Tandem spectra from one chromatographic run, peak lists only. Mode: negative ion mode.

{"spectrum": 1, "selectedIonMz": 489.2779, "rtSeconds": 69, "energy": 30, "data": [[61.948, 1], [283.111, 100], [489.275, 4]]}

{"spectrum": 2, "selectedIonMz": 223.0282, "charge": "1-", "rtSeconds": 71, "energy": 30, "data": [[74.991, 2], [82.033, 1], [92.995, 1], [93.001, 2], [116.995, 2], [149.009, 3], [154.993, 2], [182.988, 4], [194.988, 1], [202.993, 2], [206.997, 2], [215.893, 1], [223.028, 100]]}

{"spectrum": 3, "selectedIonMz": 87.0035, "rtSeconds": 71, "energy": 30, "data": [[87.003, 100]]}

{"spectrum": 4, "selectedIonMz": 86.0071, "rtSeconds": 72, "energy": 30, "data": [[86.007, 100]]}

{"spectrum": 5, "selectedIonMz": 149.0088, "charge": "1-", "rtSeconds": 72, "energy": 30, "data": [[55.993, 2], [74.991, 6], [93.001, 9], [108.974, 2], [149.009, 100]]}

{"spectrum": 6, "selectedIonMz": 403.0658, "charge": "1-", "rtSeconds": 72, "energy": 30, "data": [[197.960, 7], [227.004, 25], [237.025, 17], [245.014, 100], [255.034, 9], [285.024, 16], [305.031, 48]]}

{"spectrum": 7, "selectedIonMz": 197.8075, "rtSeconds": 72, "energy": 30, "data": [[65.793, 3], [72.465, 4], [79.275, 4], [83.779, 3], [92.763, 4], [160.842, 39], [162.838, 100], [197.808, 87]]}

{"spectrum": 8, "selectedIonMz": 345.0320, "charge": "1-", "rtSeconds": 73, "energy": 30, "data": [[53.063, 98], [63.709, 94], [66.156, 99], [91.612, 95], [108.378, 100], [115.955, 96], [163.756, 90]]}

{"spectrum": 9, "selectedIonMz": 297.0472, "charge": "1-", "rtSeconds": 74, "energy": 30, "data": [[59.013, 1], [74.991, 1], [91.081, 1], [149.009, 35], [183.012, 5], [210.192, 2], [223.029, 2], [253.254, 1], [256.984, 3], [264.985, 30], [276.989, 1], [279.235, 1], [281.015, 16], [282.994, 4], [297.047, 100]]}

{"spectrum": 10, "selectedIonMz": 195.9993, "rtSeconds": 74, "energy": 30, "data": [[64.899, 2], [64.982, 2], [86.007, 29], [87.003, 39], [158.846, 3], [160.842, 100]]}

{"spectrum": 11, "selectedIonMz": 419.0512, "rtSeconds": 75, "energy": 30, "data": [[57.034, 77], [87.009, 34], [107.121, 34], [210.915, 51], [357.014, 100], [373.045, 93], [401.245, 33]]}

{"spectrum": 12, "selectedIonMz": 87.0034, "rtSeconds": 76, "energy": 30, "data": [[87.003, 100]]}

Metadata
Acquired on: Thermo Q Exactive HF hybrid Orbitrap
Sample: run type: pooled QC; material: HEK cells; chromatography: HILIC; XBridge BEH Amide (100 x 2.1mm,2.5um)
Data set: Photoaffinity ligand of Cystic Fibrosis corrector VX-445 identifies SCCPDH as an off-target
Repository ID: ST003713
